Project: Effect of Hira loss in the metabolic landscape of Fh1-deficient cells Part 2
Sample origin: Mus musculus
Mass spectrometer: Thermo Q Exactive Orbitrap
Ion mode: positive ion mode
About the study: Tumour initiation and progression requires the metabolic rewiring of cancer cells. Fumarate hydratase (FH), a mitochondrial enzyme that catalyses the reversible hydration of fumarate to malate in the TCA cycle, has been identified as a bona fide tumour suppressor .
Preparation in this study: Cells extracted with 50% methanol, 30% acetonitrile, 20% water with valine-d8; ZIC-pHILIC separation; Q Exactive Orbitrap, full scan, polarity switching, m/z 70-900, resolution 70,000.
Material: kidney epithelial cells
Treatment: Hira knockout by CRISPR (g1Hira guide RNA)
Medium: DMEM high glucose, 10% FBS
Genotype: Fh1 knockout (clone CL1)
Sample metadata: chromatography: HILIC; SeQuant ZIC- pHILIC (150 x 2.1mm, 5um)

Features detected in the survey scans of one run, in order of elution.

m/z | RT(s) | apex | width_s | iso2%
364.203 | 810 | 4.5e5 | 9 | -
330.073 | 810 | 2.1e5 | 37 | -
744.679 | 810 | 2.1e5 | 13 | -
160.076 | 810 | 2.1e5 | 33 | -
857.966 | 810 | 1.9e5 | 11 | -
474.175 | 810 | 1.7e5 | 6 | -
709.970 | 810 | 1.7e5 | 15 | -
716.558 | 810 | 1.3e5 | 13 | -
245.077 | 811 | 1.0e6 | 9 | -
285.069 | 811 | 4.7e5 | 8 | -
659.515 | 811 | 3.5e5 | 9 | -
715.227 | 811 | 3.4e5 | 8 | -
713.474 | 811 | 2.1e5 | 18 | -
715.309 | 811 | 1.9e5 | 13 | -
713.223 | 811 | 1.4e5 | 11 | -
249.071 | 813 | 1.2e6 | 9 | -
168.990 | 813 | 6.7e5 | 8 | -
190.972 | 813 | 3.8e5 | 8 | -
150.979 | 813 | 2.2e5 | 8 | -
192.005 | 813 | 1.7e5 | 8 | -
710.890 | 813 | 1.5e5 | 9 | -
210.016 | 813 | 1.4e5 | 6 | -
708.554 | 814 | 2.4e5 | 9 | -
271.053 | 814 | 2.1e5 | 8 | -
187.000 | 814 | 2.0e5 | 29 | -
779.151 | 814 | 1.8e5 | 25 | -
208.982 | 814 | 1.6e5 | 10 | -
788.605 | 814 | 1.5e5 | 6 | -
137.983 | 814 | 1.3e5 | 6 | -
716.474 | 814 | 1.3e5 | 10 | -
857.369 | 815 | 4.1e5 | 38 | -
713.305 | 815 | 1.5e5 | 11 | -
857.069 | 815 | 1.5e5 | 9 | -
142.939 | 816 | 2.6e5 | 10 | -
780.155 | 816 | 2.4e5 | 20 | -
262.888 | 816 | 1.4e5 | 8 | -
710.219 | 818 | 1.9e5 | 9 | -
612.695 | 818 | 1.7e5 | 32 | -
660.209 | 818 | 1.4e5 | 10 | -
779.700 | 819 | 1.1e6 | 39 | -
